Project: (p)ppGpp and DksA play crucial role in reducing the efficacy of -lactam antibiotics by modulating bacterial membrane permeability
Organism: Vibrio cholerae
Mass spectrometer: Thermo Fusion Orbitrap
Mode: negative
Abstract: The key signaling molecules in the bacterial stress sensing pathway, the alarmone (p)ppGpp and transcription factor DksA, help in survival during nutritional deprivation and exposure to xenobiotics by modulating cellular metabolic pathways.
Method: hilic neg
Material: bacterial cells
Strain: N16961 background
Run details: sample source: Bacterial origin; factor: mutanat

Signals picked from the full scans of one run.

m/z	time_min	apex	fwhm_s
208.9346	5.16	8.2e3	16
166.8330	5.16	7.6e3	30
632.4222	5.16	7.4e3	21
137.9178	5.16	7.4e3	25
486.5541	5.16	7.3e3	20
686.3869	5.16	6.4e3	14
612.4537	5.16	6.4e3	20
213.8798	5.16	6.0e3	13
764.3137	5.16	5.7e3	18
221.8525	5.16	5.6e3	25
202.9604	5.16	5.6e3	16
118.0409	5.16	5.5e3	50
210.9316	5.16	5.2e3	11
172.9622	5.19	4.9e4	13
257.8192	5.19	4.8e4	20
215.0674	5.19	4.8e4	9
150.9802	5.19	2.6e4	13
262.8690	5.19	2.5e4	13
131.0348	5.19	2.4e4	44
198.9651	5.19	1.9e4	13
174.9593	5.19	1.6e4	11
300.8249	5.19	1.2e4	13
252.9968	5.19	1.1e4	9
152.9773	5.19	1.1e4	11
298.1774	5.19	1.0e4	13
226.8922	5.19	9.7e3	13
374.7575	5.19	9.3e3	13
394.6501	5.19	8.5e3	13
197.0068	5.19	7.9e3	11
233.9029	5.19	7.6e3	9
199.9813	5.19	7.6e3	9
215.9553	5.19	6.9e3	9
229.0299	5.19	6.6e3	27
263.8896	5.19	6.5e3	30
302.7462	5.19	6.4e3	18
284.8510	5.19	6.1e3	13
182.9911	5.19	5.6e3	11
360.7808	5.19	5.1e3	11
275.8453	5.22	3.7e4	13
277.8424	5.22	3.7e4	11
